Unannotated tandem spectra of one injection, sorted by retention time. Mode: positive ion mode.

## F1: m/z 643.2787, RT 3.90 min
Peak m/z,RelativeIntensity
449.2007,10
479.2463,10
493.2286,11
510.2225,12
537.2488,15
538.2037,11
581.2332,11
582.2411,9
641.3464,33
643.2756,100

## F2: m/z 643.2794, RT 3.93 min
Peak m/z,RelativeIntensity
171.1045,7
519.2325,8
533.2225,8
565.2402,10
585.2714,8
593.2333,13
594.2369,8
625.2730,7
641.2557,13
643.2725,100

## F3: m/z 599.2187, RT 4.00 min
Peak m/z,RelativeIntensity
273.1255,10
356.6591,12
520.5648,9
537.2096,10
570.2080,11
582.2037,18
584.1749,9
596.3273,11
597.3121,10
599.2106,100

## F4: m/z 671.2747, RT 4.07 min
Peak m/z,RelativeIntensity
511.2308,17
512.2397,12
525.2133,36
526.2204,23
539.2228,23
540.2275,13
570.2431,21
597.2233,13
598.2375,13
671.2685,100

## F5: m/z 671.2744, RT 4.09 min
Peak m/z,RelativeIntensity
512.2360,9
525.2148,17
537.2122,6
539.2245,9
553.2458,6
571.2545,6
597.2278,9
611.2453,6
669.2198,6
671.2695,100

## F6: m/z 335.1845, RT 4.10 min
Peak m/z,RelativeIntensity
223.0907,17
224.0958,20
231.1010,21
238.1056,33
245.0997,17
253.1110,19
268.1190,100
290.1164,28
333.2053,22
335.1846,38

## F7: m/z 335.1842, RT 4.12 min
Peak m/z,RelativeIntensity
231.1008,6
268.1208,64
269.1281,14
275.0918,6
277.1212,7
290.1144,11
293.1263,9
327.1365,8
333.2014,15
335.1829,100

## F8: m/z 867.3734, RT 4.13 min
Peak m/z,RelativeIntensity
378.0000,9
453.1700,100
454.1705,17
456.1682,10
530.2137,9
635.0143,9
649.4853,9
702.0686,9
732.7141,9
783.6300,12

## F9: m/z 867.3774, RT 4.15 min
Peak m/z,RelativeIntensity
204.0677,8
437.1970,11
453.1679,100
454.1731,19
455.1712,34
455.2373,8
467.6873,8
594.1938,8
686.1851,9
703.3290,8

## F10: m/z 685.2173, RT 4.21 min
Peak m/z,RelativeIntensity
437.1884,17
508.2094,17
527.1942,9
581.2095,11
595.2226,28
596.2125,14
598.2055,21
599.2088,11
667.1920,18
685.2106,100

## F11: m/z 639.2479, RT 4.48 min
Peak m/z,RelativeIntensity
480.1615,10
507.2001,18
507.2404,14
520.6602,10
523.1960,22
524.1984,15
552.2354,16
579.2241,14
637.2931,10
639.2408,100

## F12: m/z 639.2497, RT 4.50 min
Peak m/z,RelativeIntensity
494.2309,6
507.2059,8
523.1988,25
524.1991,21
528.0573,6
540.2424,7
552.2393,11
553.2261,10
632.8845,6
639.2449,100

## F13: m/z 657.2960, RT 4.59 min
Peak m/z,RelativeIntensity
495.2301,8
519.2418,9
533.2118,8
565.2488,10
584.2664,7
593.2371,9
639.2764,9
654.2716,12
655.2795,17
657.2925,100

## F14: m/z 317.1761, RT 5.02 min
Peak m/z,RelativeIntensity
109.0651,8
167.1445,14
175.0154,9
180.9587,10
222.1180,8
271.2018,9
301.0816,9
315.1900,9
315.2271,17
317.1734,100

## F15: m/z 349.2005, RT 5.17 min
Peak m/z,RelativeIntensity
131.0144,6
245.1185,7
266.0121,6
289.1272,6
308.7798,6
332.2629,6
347.1736,36
347.2227,6
347.6747,17
349.1985,100

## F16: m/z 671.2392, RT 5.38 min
Peak m/z,RelativeIntensity
505.2113,9
566.2147,12
581.2360,9
591.2266,18
609.2296,12
636.2313,9
653.2252,21
654.2300,11
669.2584,15
671.2339,100

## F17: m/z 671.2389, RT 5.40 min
Peak m/z,RelativeIntensity
487.2195,6
549.2133,8
550.2116,7
566.2205,6
567.2209,7
584.2313,9
635.2152,7
653.2223,9
654.2234,5
671.2379,100

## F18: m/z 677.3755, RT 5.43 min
Peak m/z,RelativeIntensity
177.1001,3
241.0567,3
251.0971,3
314.1754,3
515.3170,10
517.3271,3
674.2404,4
674.4026,3
674.8553,5
677.3706,100

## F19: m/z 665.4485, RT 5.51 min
Peak m/z,RelativeIntensity
320.0018,12
371.1860,11
548.4714,12
582.1976,11
612.5768,10
613.7498,10
662.2286,11
663.2994,11
663.4430,11
665.4441,100

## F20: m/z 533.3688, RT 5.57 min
Peak m/z,RelativeIntensity
135.0801,7
136.0627,7
229.0623,7
343.1277,10
434.6801,8
498.2678,7
505.2763,7
507.0226,8
511.0146,7
533.3674,100

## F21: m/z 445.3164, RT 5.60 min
Peak m/z,RelativeIntensity
313.2762,11
351.2006,8
371.6578,8
373.1942,8
375.7091,8
378.4145,10
387.1799,8
404.1918,13
442.7382,8
445.3124,100

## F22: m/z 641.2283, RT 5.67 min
Peak m/z,RelativeIntensity
493.2273,5
495.2042,5
496.2035,5
509.1848,9
510.1795,10
537.2142,5
554.2125,20
555.2188,8
639.2377,5
641.2245,100

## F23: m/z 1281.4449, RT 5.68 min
Peak m/z,RelativeIntensity
345.1765,7
435.1320,8
554.2118,8
618.2147,9
641.2252,100
642.2271,40
643.2381,12
699.2501,7
1171.6484,8
1228.4159,8

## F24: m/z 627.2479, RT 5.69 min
Peak m/z,RelativeIntensity
493.1817,14
521.2066,13
524.2228,11
549.2138,35
565.2028,11
568.2231,19
577.1998,23
609.2391,13
625.2231,17
627.2456,100

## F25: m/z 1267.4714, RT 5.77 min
Peak m/z,RelativeIntensity
554.2120,9
555.2177,8
610.2681,9
625.2258,11
626.2290,8
627.2447,61
628.2426,38
641.2241,100
642.2261,32
643.2240,17

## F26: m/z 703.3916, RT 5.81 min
Peak m/z,RelativeIntensity
363.2190,9
541.3357,28
542.3445,18
546.1063,8
603.7227,16
648.7661,8
697.3575,8
701.2860,10
701.4052,9
703.3887,100

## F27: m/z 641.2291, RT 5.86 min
Peak m/z,RelativeIntensity
496.2134,6
509.1917,16
511.2232,8
519.2007,8
520.2081,14
554.2137,13
561.2238,7
564.2291,8
639.2433,50
641.2266,100

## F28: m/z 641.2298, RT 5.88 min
Peak m/z,RelativeIntensity
507.2342,10
509.1851,12
510.1887,9
520.2131,9
554.2119,9
564.2062,10
621.2346,11
623.2570,10
639.2423,61
641.2293,100

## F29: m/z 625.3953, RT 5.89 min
Peak m/z,RelativeIntensity
297.1921,8
307.1454,9
313.2729,8
486.2261,8
494.2332,8
507.1661,8
568.2291,10
575.2347,8
623.8451,9
625.3896,100

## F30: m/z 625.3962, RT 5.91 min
Peak m/z,RelativeIntensity
171.0579,3
245.1249,4
447.2643,4
532.2557,4
536.2280,5
537.2126,4
539.2554,4
549.2030,6
609.2458,4
625.3906,100

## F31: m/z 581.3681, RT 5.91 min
Peak m/z,RelativeIntensity
205.0188,12
263.1278,11
265.2565,10
308.1159,9
340.1882,9
354.2809,10
488.9685,10
523.3440,10
579.7580,10
581.3621,100

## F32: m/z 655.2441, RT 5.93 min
Peak m/z,RelativeIntensity
523.1985,12
524.2042,5
540.2338,5
551.2253,7
553.2067,8
554.2101,7
568.2305,15
569.2373,7
595.2187,4
655.2402,100

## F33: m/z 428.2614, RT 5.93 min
Peak m/z,RelativeIntensity
182.1119,11
212.0747,9
254.0671,10
262.8501,10
277.1040,10
343.8763,10
361.2679,9
365.2471,10
410.1308,10
428.2567,100

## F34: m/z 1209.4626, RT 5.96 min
Peak m/z,RelativeIntensity
340.2834,7
485.3177,8
555.2235,100
556.2270,33
557.2302,9
655.2402,16
656.2565,8
734.2669,7
937.7988,8
1209.4486,8

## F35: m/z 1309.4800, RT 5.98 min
Peak m/z,RelativeIntensity
539.2302,2
551.2261,2
568.2247,5
569.2274,2
655.2397,100
655.3492,3
656.2432,38
657.2451,11
658.2540,6
1309.4648,4

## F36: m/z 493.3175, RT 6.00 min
Peak m/z,RelativeIntensity
109.1006,4
199.0985,6
230.9306,5
241.1648,4
341.2021,6
360.3115,5
365.1103,4
441.2695,4
491.7759,4
493.3144,100

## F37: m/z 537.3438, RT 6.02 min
Peak m/z,RelativeIntensity
149.1335,6
178.1716,7
269.2256,7
287.2386,10
294.0775,6
412.1443,6
502.1533,7
534.3786,7
534.7330,7
537.3386,100

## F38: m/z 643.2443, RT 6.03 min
Peak m/z,RelativeIntensity
209.1342,11
469.1918,13
495.2006,11
511.2330,19
555.2136,22
556.2271,26
557.2312,11
590.2371,13
641.2266,72
643.2385,100

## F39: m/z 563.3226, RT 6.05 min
Peak m/z,RelativeIntensity
273.1486,4
390.1534,4
421.7022,4
439.8316,4
467.2655,4
551.7194,4
558.5707,4
561.3047,9
561.3454,6
563.3173,100

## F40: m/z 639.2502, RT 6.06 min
Peak m/z,RelativeIntensity
483.1952,31
503.2138,27
510.1888,45
519.2030,26
554.2141,33
556.2316,37
566.2112,28
579.2198,36
583.2133,44
639.2407,100

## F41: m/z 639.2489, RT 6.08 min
Peak m/z,RelativeIntensity
467.2399,31
503.2179,29
509.1842,35
521.2127,36
549.2059,37
550.2132,33
555.2166,34
579.2264,30
624.2317,29
639.2399,100

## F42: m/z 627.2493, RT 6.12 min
Peak m/z,RelativeIntensity
521.2166,5
533.2148,4
539.2288,4
549.2138,11
550.2148,5
568.2307,6
577.2082,5
609.2332,8
610.2339,4
627.2457,100

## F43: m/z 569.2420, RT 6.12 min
Peak m/z,RelativeIntensity
313.2722,12
362.0700,8
495.2259,12
525.2186,20
526.2017,11
551.2397,12
554.2137,19
555.2159,13
560.8361,9
569.2379,100

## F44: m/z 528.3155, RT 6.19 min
Peak m/z,RelativeIntensity
101.0311,12
127.0420,11
278.1050,10
380.2434,10
438.2052,11
456.7247,11
464.3112,30
465.3179,14
526.2701,11
528.3086,100

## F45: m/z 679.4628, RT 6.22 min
Peak m/z,RelativeIntensity
173.0889,8
197.0944,8
217.1977,8
313.2656,11
426.9135,9
561.2888,8
676.4243,12
677.2174,9
677.3154,13
679.4576,100

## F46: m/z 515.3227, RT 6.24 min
Peak m/z,RelativeIntensity
165.0131,3
167.1137,4
212.1008,3
341.1763,3
429.3146,3
468.5666,3
481.7553,4
506.2430,3
513.3100,10
515.3199,100

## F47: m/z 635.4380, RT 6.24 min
Peak m/z,RelativeIntensity
335.1520,6
353.1653,7
385.0992,8
432.1731,8
488.8099,7
488.9992,7
507.2095,10
577.2494,7
633.4203,7
635.4319,100

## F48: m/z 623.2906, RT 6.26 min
Peak m/z,RelativeIntensity
491.2414,5
546.2628,4
547.2694,5
548.2722,5
563.2723,3
579.2942,12
580.3004,5
581.3030,4
605.2756,4
623.2841,100

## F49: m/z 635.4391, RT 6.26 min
Peak m/z,RelativeIntensity
149.0776,6
156.0441,6
301.1127,6
337.1077,6
359.9071,7
459.7418,7
535.7462,6
555.3351,6
632.4293,9
635.4307,100

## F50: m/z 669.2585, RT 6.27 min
Peak m/z,RelativeIntensity
389.8788,13
539.2326,16
550.2134,15
551.2358,13
553.2039,39
568.2283,28
569.2318,25
595.2216,20
665.4024,14
669.2535,100

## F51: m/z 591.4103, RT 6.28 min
Peak m/z,RelativeIntensity
161.1194,8
185.1351,9
189.1648,7
224.1307,6
242.1516,7
289.2171,6
485.3352,7
506.2920,6
589.3906,14
591.4053,100

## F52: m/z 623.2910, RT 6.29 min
Peak m/z,RelativeIntensity
474.2372,3
491.2418,2
546.2591,2
547.2697,4
548.2735,3
573.2487,2
579.2936,14
580.2967,7
605.2708,4
623.2863,100

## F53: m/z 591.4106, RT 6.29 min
Peak m/z,RelativeIntensity
224.8432,5
333.1578,5
356.2311,6
495.2816,6
506.2424,7
567.8857,5
575.7720,5
588.4250,5
589.3155,7
591.4048,100

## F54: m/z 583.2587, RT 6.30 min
Peak m/z,RelativeIntensity
421.2423,12
495.2758,12
503.2365,21
504.2532,16
515.3140,15
521.2521,14
539.2639,36
540.2604,21
581.3666,26
583.2522,100

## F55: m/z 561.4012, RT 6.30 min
Peak m/z,RelativeIntensity
305.1356,9
335.2026,8
370.2620,9
382.2178,9
444.2004,9
480.8378,9
491.2149,9
500.2861,10
556.3248,12
561.3965,100

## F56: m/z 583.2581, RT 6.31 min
Peak m/z,RelativeIntensity
451.2104,10
478.2763,7
495.2766,6
503.2397,7
504.2543,6
521.2482,8
539.2666,34
540.2665,20
581.3581,18
583.2544,100

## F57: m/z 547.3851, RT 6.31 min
Peak m/z,RelativeIntensity
115.9616,5
285.0789,5
337.2027,5
347.1614,5
354.1008,5
378.1394,5
544.3723,5
545.3635,17
545.4316,8
547.3838,100

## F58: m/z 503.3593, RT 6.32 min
Peak m/z,RelativeIntensity
111.0823,9
199.1226,9
240.9576,8
320.1156,9
387.1523,10
418.6877,9
458.0491,10
473.7679,8
501.3333,14
503.3566,100

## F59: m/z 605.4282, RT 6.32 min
Peak m/z,RelativeIntensity
135.0661,7
293.0580,8
293.2045,8
354.6778,9
481.2528,8
525.7960,8
529.7695,8
542.3449,9
602.8470,8
605.4266,100

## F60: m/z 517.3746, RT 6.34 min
Peak m/z,RelativeIntensity
137.0488,5
143.0024,5
159.1098,5
216.9545,5
296.2252,5
343.1239,6
388.2537,4
514.3313,5
515.3196,14
517.3708,100

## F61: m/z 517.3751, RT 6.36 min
Peak m/z,RelativeIntensity
105.0741,5
123.0804,4
174.0329,4
283.1499,4
304.1006,4
364.1295,5
373.1517,4
396.6636,5
515.3204,19
517.3695,100

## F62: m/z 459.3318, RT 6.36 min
Peak m/z,RelativeIntensity
154.0491,8
204.0963,7
261.2198,7
313.2762,7
336.8629,8
360.2999,8
437.1648,7
441.3236,8
457.3165,8
459.3286,100

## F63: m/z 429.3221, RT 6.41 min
Peak m/z,RelativeIntensity
189.0691,8
273.1392,8
277.1206,8
279.1687,7
295.1984,8
309.1018,8
310.0088,9
407.7161,9
427.2191,7
429.3167,100

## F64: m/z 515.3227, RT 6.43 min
Peak m/z,RelativeIntensity
375.7593,1
431.7871,1
451.5130,1
495.3870,1
510.4837,1
512.3069,2
512.8096,1
513.3147,2
513.8071,1
515.3198,100

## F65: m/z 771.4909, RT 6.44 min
Peak m/z,RelativeIntensity
93.0704,11
168.0825,11
210.0968,11
271.0807,12
365.1103,12
522.3017,11
558.2143,11
674.2214,11
769.4103,11
771.4822,100

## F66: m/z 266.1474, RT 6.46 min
Peak m/z,RelativeIntensity
109.1014,6
131.0010,15
142.9953,6
147.0319,8
156.0351,9
191.0219,9
200.9581,6
207.0185,6
258.2017,5
266.1459,100

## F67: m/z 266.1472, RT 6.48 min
Peak m/z,RelativeIntensity
111.1181,11
123.0231,13
131.0016,10
137.0139,10
147.0296,12
156.0360,33
203.0239,13
231.1394,10
257.1379,12
266.1459,100

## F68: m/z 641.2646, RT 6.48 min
Peak m/z,RelativeIntensity
491.2076,28
492.2099,15
519.2356,12
536.2417,11
537.2462,12
554.2526,18
555.2550,19
639.2791,13
639.4043,24
641.2598,100

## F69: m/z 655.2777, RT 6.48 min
Peak m/z,RelativeIntensity
511.2372,24
523.2333,44
524.2360,27
539.2244,19
540.2381,11
556.2286,10
568.2706,28
569.2620,14
653.2569,19
655.2731,100

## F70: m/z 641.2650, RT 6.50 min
Peak m/z,RelativeIntensity
491.2061,9
501.2291,7
549.2133,7
554.2491,13
555.2532,5
581.2424,6
623.2544,5
639.2806,6
639.4067,17
641.2612,100

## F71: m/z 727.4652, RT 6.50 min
Peak m/z,RelativeIntensity
132.0874,3
143.0858,3
303.1437,4
377.1986,6
541.2382,4
606.7878,5
645.6570,4
684.2639,4
714.7939,4
727.4611,100

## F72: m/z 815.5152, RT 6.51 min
Peak m/z,RelativeIntensity
182.1496,10
203.1564,11
253.0879,11
303.1333,11
313.2763,12
387.1252,10
474.2796,10
658.3929,12
812.5556,12
815.5135,100

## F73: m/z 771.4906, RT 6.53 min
Peak m/z,RelativeIntensity
528.2640,2
553.2365,2
581.7631,2
627.2202,2
635.4166,2
692.8920,2
750.4165,2
768.3346,3
768.5588,4
771.4849,100

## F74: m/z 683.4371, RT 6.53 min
Peak m/z,RelativeIntensity
148.0782,3
306.1522,4
311.1032,3
371.1709,4
456.2453,3
476.2124,3
501.1867,3
520.2435,3
539.2629,3
683.4328,100

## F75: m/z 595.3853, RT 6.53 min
Peak m/z,RelativeIntensity
138.0620,10
187.1121,10
229.1527,10
355.1619,10
379.7400,10
405.2324,10
466.4839,10
471.2807,12
570.3244,12
595.3828,100

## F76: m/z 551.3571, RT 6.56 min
Peak m/z,RelativeIntensity
186.1224,10
200.1014,9
359.1792,9
419.0753,8
463.2313,10
500.5320,8
518.8191,9
520.2118,9
549.3542,9
551.3583,100

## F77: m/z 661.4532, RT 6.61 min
Peak m/z,RelativeIntensity
163.0528,66
177.1123,69
191.1147,56
221.1407,62
291.2304,73
337.2942,51
379.2860,54
483.3248,76
484.2441,59
661.4485,100

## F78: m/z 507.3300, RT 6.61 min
Peak m/z,RelativeIntensity
145.1093,9
155.0042,10
212.1095,10
260.1819,10
328.1240,10
331.2862,13
391.2005,9
432.8105,9
505.3273,13
507.3277,100

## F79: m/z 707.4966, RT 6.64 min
Peak m/z,RelativeIntensity
173.1072,9
226.1314,8
414.8316,11
509.2832,9
594.6066,9
615.2243,11
639.4068,10
678.8021,10
705.4771,14
707.4901,100

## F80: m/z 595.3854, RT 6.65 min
Peak m/z,RelativeIntensity
241.0502,1
243.1215,1
301.2336,1
334.2051,1
364.1978,1
468.2906,1
469.2448,2
471.2239,1
509.2774,4
595.3818,100

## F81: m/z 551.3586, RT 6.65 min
Peak m/z,RelativeIntensity
215.0938,3
301.1368,3
421.2042,3
453.2272,4
465.2562,3
479.1996,4
481.2596,3
509.2549,3
525.2484,3
551.3558,100

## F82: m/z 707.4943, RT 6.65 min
Peak m/z,RelativeIntensity
247.2094,6
319.2081,6
334.1359,6
567.2696,5
613.3106,6
639.4092,21
683.2276,5
688.1945,6
705.4716,7
707.4906,100

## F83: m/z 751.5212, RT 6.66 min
Peak m/z,RelativeIntensity
147.1181,6
158.9590,8
361.1882,6
373.1747,7
550.2671,6
606.4000,6
683.4344,14
684.4409,8
749.4319,9
751.5165,100

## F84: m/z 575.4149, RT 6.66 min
Peak m/z,RelativeIntensity
133.0859,5
145.0757,5
216.1431,6
273.2180,7
291.2281,9
301.1407,25
317.2518,7
355.1352,5
573.3946,19
575.4113,100

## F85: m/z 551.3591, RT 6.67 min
Peak m/z,RelativeIntensity
199.0946,2
313.2730,2
453.2223,4
465.1942,2
486.6783,2
509.2537,2
525.2441,6
548.3043,1
548.3616,1
551.3558,100

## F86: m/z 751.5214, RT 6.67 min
Peak m/z,RelativeIntensity
135.0801,5
279.1255,5
422.2061,5
522.1837,5
559.2307,5
613.0402,4
683.4277,5
706.9932,4
726.1517,5
751.5186,100

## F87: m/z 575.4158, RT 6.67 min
Peak m/z,RelativeIntensity
133.0866,15
163.1114,8
165.0899,9
247.2084,7
301.1374,18
335.2639,7
447.2605,14
531.2690,7
573.4001,28
575.4131,100

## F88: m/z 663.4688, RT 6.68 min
Peak m/z,RelativeIntensity
177.1124,5
209.1201,5
346.2798,5
358.1689,5
371.2437,5
385.1463,5
571.2116,5
599.8704,5
661.4498,21
663.4631,100

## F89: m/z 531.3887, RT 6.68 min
Peak m/z,RelativeIntensity
133.0958,7
167.1060,7
177.1134,8
232.0997,7
247.2109,7
403.2309,8
528.4323,8
529.2917,9
529.3688,49
531.3859,100

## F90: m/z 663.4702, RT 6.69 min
Peak m/z,RelativeIntensity
311.1977,3
313.2797,3
437.1648,3
553.2031,3
583.6843,3
595.3836,6
596.3826,6
632.9099,3
661.4503,6
663.4662,100

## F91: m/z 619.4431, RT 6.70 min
Peak m/z,RelativeIntensity
175.1006,3
177.1120,3
253.0655,4
273.2283,3
478.2884,3
482.7167,3
491.2726,4
603.1990,3
617.4230,14
619.4389,100

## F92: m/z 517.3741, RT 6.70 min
Peak m/z,RelativeIntensity
149.0630,4
353.2549,5
420.2939,5
440.3875,6
446.1072,7
481.6590,5
495.6807,5
515.2342,5
515.3181,75
517.3699,100

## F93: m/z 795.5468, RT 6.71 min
Peak m/z,RelativeIntensity
133.0543,8
155.0041,8
159.0871,9
229.2158,8
261.0654,8
334.1324,9
663.7811,10
765.0878,8
775.5558,9
795.5414,100

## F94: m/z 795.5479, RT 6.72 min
Peak m/z,RelativeIntensity
141.0879,9
245.0309,9
300.1047,9
428.1806,9
587.2521,8
656.3963,9
712.7665,11
727.4472,13
771.0053,9
795.5408,100

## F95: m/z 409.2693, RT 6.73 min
Peak m/z,RelativeIntensity
155.0560,9
171.1851,8
175.0714,9
255.1115,9
275.1952,9
331.1264,9
371.1547,11
376.2333,10
393.2417,9
409.2648,100

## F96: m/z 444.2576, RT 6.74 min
Peak m/z,RelativeIntensity
131.0849,11
255.0736,8
287.1088,8
381.2729,8
409.2726,16
409.7638,8
441.3067,11
442.2479,8
442.3094,9
444.2541,100

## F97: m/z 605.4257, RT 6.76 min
Peak m/z,RelativeIntensity
334.0958,14
339.2183,19
542.3441,14
544.3396,12
557.2962,14
558.2973,19
559.1876,12
603.3073,17
603.4194,14
605.4223,100

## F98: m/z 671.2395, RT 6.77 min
Peak m/z,RelativeIntensity
531.2005,26
540.2285,19
549.2119,28
582.2440,20
584.2206,25
591.2371,19
595.2101,16
667.4976,20
669.2526,49
671.2340,100

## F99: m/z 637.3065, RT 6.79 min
Peak m/z,RelativeIntensity
519.2812,5
546.2621,6
547.2668,11
548.2750,5
573.2485,4
592.2534,4
593.3081,20
594.3137,8
619.2934,4
637.3012,100

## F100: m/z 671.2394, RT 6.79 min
Peak m/z,RelativeIntensity
487.2104,10
539.2318,9
549.2125,10
550.2153,8
584.2297,9
591.2300,7
592.2411,7
653.2210,8
669.2769,20
671.2336,100

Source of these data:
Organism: Cyanobacteria
Mass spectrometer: maXis
Preparation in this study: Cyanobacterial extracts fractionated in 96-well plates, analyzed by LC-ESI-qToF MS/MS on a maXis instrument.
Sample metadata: method: LC-ESI-qToF MS/MS, maXis
Title: Cyanobacteria
